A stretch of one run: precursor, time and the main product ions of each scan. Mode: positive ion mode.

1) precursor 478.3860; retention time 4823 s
102.127 = 211
103.130 = 45
167.993 = 222
229.895 = 41
263.900 = 95
304.902 = 266
322.913 = 236
360.837 = 423
418.860 = 44
419.850 = 1000

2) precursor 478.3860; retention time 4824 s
103.047 = 105
165.154 = 72
197.032 = 57
212.112 = 91
215.167 = 66
261.309 = 58
291.303 = 86
309.137 = 93
360.284 = 112
373.345 = 117
383.304 = 65
389.273 = 119
390.424 = 81
405.127 = 85
406.400 = 143
418.349 = 277
419.487 = 109
420.328 = 253
421.216 = 158
423.297 = 145
433.441 = 182
442.357 = 68
443.445 = 65
444.338 = 70
446.196 = 194
460.300 = 1000
461.365 = 758
462.299 = 160

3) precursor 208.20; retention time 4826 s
100.111 = 1000
182.189 = 697

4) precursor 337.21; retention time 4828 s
121.124 = 88
123.143 = 50
125.161 = 62
151.064 = 114
161.096 = 104
185.084 = 87
201.185 = 72
211.252 = 77
212.980 = 87
225.259 = 129
233.090 = 117
241.213 = 116
252.176 = 70
254.301 = 44
263.306 = 287
277.271 = 457
277.915 = 113
309.669 = 69
310.383 = 79
319.304 = 1000
320.384 = 211
325.002 = 64

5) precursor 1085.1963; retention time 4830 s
429.501 = 43
488.396 = 60
523.794 = 46
637.893 = 46
895.330 = 47
1014.745 = 40
1026.889 = 57
1028.241 = 52
1051.355 = 73
1068.305 = 451
1069.317 = 1000
1077.253 = 72

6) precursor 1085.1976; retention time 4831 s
521.639 = 42
703.712 = 54
785.092 = 71
960.534 = 53
1025.607 = 44
1055.105 = 52
1067.275 = 209
1068.263 = 1000

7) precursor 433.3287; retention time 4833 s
127.118 = 743
141.166 = 800
149.038 = 250
275.179 = 816
289.145 = 1000
293.218 = 271
307.273 = 247
321.054 = 96
322.978 = 53
415.316 = 76
416.232 = 49

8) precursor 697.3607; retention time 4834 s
311.365 = 108
323.306 = 1000
339.997 = 323
566.738 = 52
580.630 = 88
639.549 = 78
678.679 = 67
680.168 = 964

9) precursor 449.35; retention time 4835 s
85.051 = 433
100.133 = 83
141.104 = 985
142.181 = 874
143.175 = 205
149.119 = 134
150.049 = 47
267.886 = 40
289.080 = 394
290.138 = 1000
291.166 = 877
307.248 = 99
308.267 = 227
309.226 = 287
365.425 = 53
393.063 = 93
431.394 = 207
432.374 = 64

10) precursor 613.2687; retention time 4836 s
239.197 = 332
325.154 = 40
340.135 = 149
355.196 = 40
357.202 = 162
358.092 = 98
537.668 = 52
553.365 = 43
555.591 = 72
594.660 = 76
595.577 = 386
596.381 = 1000

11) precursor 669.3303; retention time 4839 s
295.246 = 631
339.967 = 274
552.630 = 177
650.796 = 118
652.179 = 1000

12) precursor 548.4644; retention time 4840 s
179.159 = 99
264.183 = 75
270.234 = 54
280.190 = 94
306.088 = 121
308.333 = 75
313.322 = 142
324.349 = 60
331.315 = 44
349.353 = 95
361.302 = 58
376.319 = 91
380.253 = 138
411.845 = 47
418.515 = 78
425.342 = 70
436.111 = 80
437.288 = 91
448.772 = 77
475.424 = 154
488.446 = 96
490.409 = 1000
513.459 = 61
521.706 = 45
530.666 = 864
531.455 = 433
532.074 = 81
540.054 = 122

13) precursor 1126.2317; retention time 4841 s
225.192 = 54
566.591 = 68
680.848 = 47
703.500 = 66
807.515 = 59
895.880 = 59
927.036 = 43
992.274 = 87
1013.793 = 60
1067.063 = 73
1092.283 = 176
1109.466 = 1000
1110.351 = 816

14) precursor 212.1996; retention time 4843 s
58.015 = 542
72.094 = 845
97.113 = 93
108.107 = 46
111.033 = 47
136.156 = 194
150.180 = 129
153.168 = 289
166.190 = 482
170.117 = 275
171.003 = 175
180.132 = 95
194.171 = 748
195.248 = 1000

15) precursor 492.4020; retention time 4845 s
167.987 = 166
183.106 = 86
212.252 = 99
223.205 = 89
242.265 = 120
268.184 = 168
270.908 = 275
295.361 = 93
318.349 = 122
324.261 = 113
325.322 = 154
334.101 = 148
364.009 = 205
395.108 = 201
416.280 = 160
432.305 = 275
433.417 = 283
434.344 = 526
435.404 = 150
436.427 = 152
447.509 = 1000
450.510 = 208
456.468 = 112
457.351 = 118
473.821 = 228
474.461 = 918
475.471 = 681
483.832 = 243

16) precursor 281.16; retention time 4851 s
95.084 = 171
149.023 = 500
150.026 = 1000
151.027 = 828
241.986 = 275
281.157 = 135

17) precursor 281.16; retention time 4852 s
149.115 = 81
150.082 = 88
150.981 = 119
205.033 = 210
206.114 = 393
207.076 = 1000
221.135 = 41
263.290 = 124

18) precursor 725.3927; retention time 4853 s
326.349 = 86
327.335 = 40
339.986 = 223
351.363 = 1000
361.234 = 82
364.361 = 388
365.410 = 231
454.412 = 70
580.787 = 199
594.649 = 175
608.716 = 982
627.578 = 130
665.616 = 187
666.613 = 111
667.620 = 93
669.471 = 42
681.811 = 63
689.787 = 74
690.744 = 42
693.559 = 41
707.309 = 265
708.387 = 852
717.020 = 145

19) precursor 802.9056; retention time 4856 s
184.073 = 6
802.907 = 1000

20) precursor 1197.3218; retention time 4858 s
308.902 = 41
545.755 = 271
587.234 = 104
661.808 = 163
672.093 = 41
929.036 = 126
956.246 = 251
964.028 = 68
984.512 = 203
997.219 = 130
1034.188 = 110
1096.511 = 89
1099.347 = 228
1105.164 = 85
1123.087 = 110
1124.784 = 97
1128.382 = 91
1139.473 = 113
1147.432 = 65
1153.674 = 184
1155.301 = 127
1161.462 = 71
1162.352 = 447
1164.990 = 367
1165.931 = 186
1179.144 = 928
1180.383 = 1000

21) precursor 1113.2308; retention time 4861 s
1095.669 = 311
1096.482 = 1000

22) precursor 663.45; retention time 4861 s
495.263 = 606
551.326 = 1000
607.388 = 538
663.451 = 143

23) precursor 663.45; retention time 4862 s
551.367 = 146
607.429 = 1000
646.831 = 65

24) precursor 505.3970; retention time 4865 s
174.076 = 525
215.178 = 505
277.118 = 325
283.175 = 412
293.288 = 241
307.325 = 175
312.124 = 458
330.663 = 452
345.094 = 264
347.193 = 279
361.324 = 320
366.252 = 583
369.247 = 183
393.309 = 812
402.450 = 546
408.174 = 301
411.201 = 201
428.488 = 452
431.722 = 467
443.508 = 221
446.400 = 272
449.514 = 406
456.178 = 179
461.177 = 235
463.443 = 288
486.867 = 383
489.498 = 160
497.180 = 1000

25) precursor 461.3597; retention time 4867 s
85.120 = 331
99.126 = 437
141.113 = 812
149.056 = 116
155.151 = 597
289.116 = 1000
303.135 = 934
307.205 = 431
321.167 = 334
443.257 = 53

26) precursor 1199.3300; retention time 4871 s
356.312 = 89
372.401 = 54
624.787 = 44
659.799 = 46
875.944 = 134
919.692 = 115
1025.404 = 67
1038.147 = 163
1056.026 = 326
1096.828 = 314
1129.392 = 219
1136.334 = 105
1147.492 = 102
1150.358 = 67
1169.697 = 427
1179.414 = 124
1181.033 = 125
1181.723 = 166
1182.545 = 1000
1190.894 = 239

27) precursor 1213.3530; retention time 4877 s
289.281 = 74
462.461 = 172
525.758 = 110
724.497 = 223
737.826 = 245
807.041 = 50
858.089 = 87
901.122 = 96
917.248 = 254
921.677 = 92
960.403 = 71
1095.886 = 57
1097.100 = 94
1124.013 = 99
1140.394 = 146
1153.494 = 67
1154.286 = 59
1160.141 = 139
1171.163 = 46
1181.190 = 364
1183.856 = 185
1195.189 = 473
1196.309 = 1000
1197.046 = 75

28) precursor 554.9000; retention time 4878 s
353.375 = 41
354.389 = 95
495.445 = 66
496.413 = 60
497.565 = 122
511.277 = 67
519.439 = 42
536.655 = 194
537.797 = 1000
538.512 = 101
545.985 = 49

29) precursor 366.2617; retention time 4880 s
106.138 = 77
113.132 = 66
165.200 = 40
166.886 = 45
177.127 = 67
208.119 = 74
217.157 = 49
257.097 = 80
268.325 = 53
306.765 = 216
308.161 = 131
309.065 = 1000
310.201 = 78
321.291 = 88
322.367 = 198
331.211 = 152
340.193 = 403
348.284 = 373

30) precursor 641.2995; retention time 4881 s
267.287 = 550
339.967 = 288
524.558 = 50
622.804 = 42
624.169 = 1000

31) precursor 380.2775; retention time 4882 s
106.139 = 63
122.980 = 101
133.179 = 271
171.173 = 80
209.137 = 102
227.157 = 41
246.153 = 91
268.215 = 491
270.868 = 91
276.179 = 268
284.149 = 307
288.312 = 204
296.194 = 95
320.335 = 193
321.277 = 243
322.159 = 325
324.267 = 226
335.414 = 124
344.363 = 91
346.350 = 122
352.431 = 138
360.030 = 180
362.325 = 1000
363.201 = 945

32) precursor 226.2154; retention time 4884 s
58.019 = 166
72.085 = 344
127.087 = 56
136.096 = 50
138.137 = 104
140.162 = 179
141.106 = 186
150.042 = 67
155.142 = 107
166.133 = 483
167.205 = 221
168.059 = 65
169.150 = 281
180.118 = 1000
184.803 = 277
186.139 = 117
192.127 = 78
193.227 = 59
208.118 = 847
209.204 = 519

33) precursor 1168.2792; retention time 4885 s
282.330 = 94
339.246 = 69
516.274 = 99
532.644 = 91
534.763 = 189
645.269 = 171
760.099 = 117
776.701 = 107
785.550 = 69
899.708 = 118
1027.035 = 174
1107.800 = 142
1109.495 = 248
1111.417 = 318
1125.335 = 323
1131.645 = 231
1151.439 = 1000
1152.500 = 986

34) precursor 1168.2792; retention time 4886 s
255.188 = 56
476.135 = 66
573.617 = 88
610.111 = 60
617.543 = 73
772.954 = 79
795.561 = 49
805.886 = 61
828.047 = 48
842.303 = 78
929.805 = 61
979.116 = 46
1033.019 = 45
1055.595 = 61
1070.316 = 41
1081.257 = 63
1108.925 = 167
1110.583 = 182
1121.402 = 45
1122.389 = 125
1123.349 = 41
1132.425 = 57
1133.563 = 157
1138.572 = 114
1150.402 = 182
1151.466 = 1000
1152.072 = 93

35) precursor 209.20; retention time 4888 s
139.120 = 62
148.999 = 1000
166.999 = 561
182.145 = 76
191.003 = 781

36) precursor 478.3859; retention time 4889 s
97.028 = 40
102.127 = 205
103.130 = 41
167.993 = 209
263.901 = 103
304.903 = 204
322.913 = 244
360.838 = 368
419.851 = 1000

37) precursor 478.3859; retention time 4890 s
153.160 = 54
168.943 = 59
187.205 = 41
213.223 = 40
283.318 = 42
289.192 = 41
347.840 = 138
365.356 = 79
371.300 = 49
404.345 = 55
415.297 = 71
418.449 = 128
419.196 = 119
420.232 = 267
421.340 = 85
422.173 = 53
433.406 = 141
435.239 = 54
436.484 = 63
446.342 = 91
451.462 = 40
460.354 = 1000
461.402 = 594
462.467 = 61
469.368 = 64

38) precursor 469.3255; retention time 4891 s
329.205 = 1000
330.130 = 166
410.352 = 135
451.424 = 282
452.408 = 270

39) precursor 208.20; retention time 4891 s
100.111 = 1000
182.189 = 724

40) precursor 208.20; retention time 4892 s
67.894 = 187
81.061 = 360
141.089 = 383
149.018 = 941
167.202 = 713
176.031 = 182
180.228 = 1000
190.034 = 244
191.123 = 521
192.201 = 206

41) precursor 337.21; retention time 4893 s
133.060 = 49
137.118 = 74
189.240 = 116
195.168 = 128
199.192 = 70
277.763 = 102
279.327 = 49
281.294 = 115
296.134 = 61
319.381 = 1000
321.179 = 68

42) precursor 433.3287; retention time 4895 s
85.110 = 424
99.111 = 208
127.106 = 668
141.103 = 819
149.054 = 195
275.066 = 1000
288.250 = 69
289.122 = 850
293.152 = 270
307.291 = 265
320.979 = 70
415.461 = 59

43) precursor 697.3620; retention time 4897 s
323.365 = 1000
340.009 = 224
439.305 = 41
552.827 = 112
580.687 = 133
603.948 = 44
639.553 = 43
678.812 = 79
680.327 = 951

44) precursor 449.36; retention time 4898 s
85.084 = 361
142.150 = 779
149.021 = 55
150.082 = 47
151.104 = 42
289.141 = 277
290.157 = 1000
291.190 = 948
307.098 = 65
308.190 = 265
309.273 = 336
431.457 = 112
432.371 = 107
433.271 = 42

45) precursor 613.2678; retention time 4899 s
264.274 = 62
339.995 = 185
357.158 = 62
555.346 = 48
594.619 = 110
596.149 = 1000

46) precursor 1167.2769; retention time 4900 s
338.278 = 70
466.653 = 94
505.612 = 57
522.029 = 140
625.460 = 121
645.806 = 104
684.610 = 63
741.613 = 130
758.786 = 105
770.636 = 54
785.698 = 193
800.150 = 62
866.872 = 149
883.909 = 120
970.712 = 58
988.799 = 41
1005.229 = 118
1040.343 = 97
1065.673 = 196
1076.138 = 61
1095.261 = 99
1107.395 = 128
1132.540 = 712
1133.315 = 57
1135.214 = 202
1149.284 = 905
1150.296 = 1000
1150.964 = 74

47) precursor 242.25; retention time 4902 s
101.136 = 115
143.155 = 287
156.171 = 74
182.090 = 729
183.109 = 224
184.133 = 1000
196.218 = 197
199.940 = 103
224.154 = 88
225.183 = 206

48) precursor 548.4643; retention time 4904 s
227.277 = 64
237.248 = 80
268.287 = 122
296.029 = 67
305.181 = 75
348.352 = 255
355.186 = 68
389.143 = 126
392.355 = 117
405.366 = 64
409.120 = 84
418.312 = 229
436.420 = 197
437.457 = 77
461.286 = 273
474.290 = 64
478.555 = 61
489.455 = 153
490.485 = 1000
491.481 = 121
493.456 = 84
505.275 = 68
506.473 = 92
515.461 = 81
517.579 = 69
530.529 = 681
531.368 = 858
532.301 = 224

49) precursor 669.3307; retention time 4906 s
277.272 = 111
295.276 = 611
340.026 = 299
552.656 = 136
609.573 = 43
650.384 = 51
651.719 = 331
652.365 = 1000

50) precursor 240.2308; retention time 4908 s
140.107 = 68
154.132 = 163
159.857 = 46
166.040 = 59
169.206 = 320
181.150 = 1000
182.117 = 843
183.031 = 41
197.175 = 76
198.105 = 147
199.180 = 79
207.138 = 63
208.238 = 207
222.223 = 478
223.214 = 383

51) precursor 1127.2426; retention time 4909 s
296.146 = 45
355.036 = 63
452.883 = 116
519.536 = 101
590.771 = 56
758.740 = 48
785.739 = 61
788.522 = 135
835.839 = 57
880.115 = 68
966.714 = 69
968.662 = 91
1017.381 = 58
1024.061 = 120
1032.363 = 74
1042.094 = 69
1052.663 = 173
1054.134 = 60
1060.431 = 43
1068.359 = 222
1069.105 = 67
1093.224 = 230
1095.675 = 55
1096.801 = 47
1100.267 = 80
1110.352 = 764
1111.422 = 1000

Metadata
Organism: Homo sapiens
Mass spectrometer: LTQ Orbitrap Velos
Extract: MPLEx chloroform phase (lipids)
Material: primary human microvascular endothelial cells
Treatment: icMERS-CoV infection
Time: 0 h
Method: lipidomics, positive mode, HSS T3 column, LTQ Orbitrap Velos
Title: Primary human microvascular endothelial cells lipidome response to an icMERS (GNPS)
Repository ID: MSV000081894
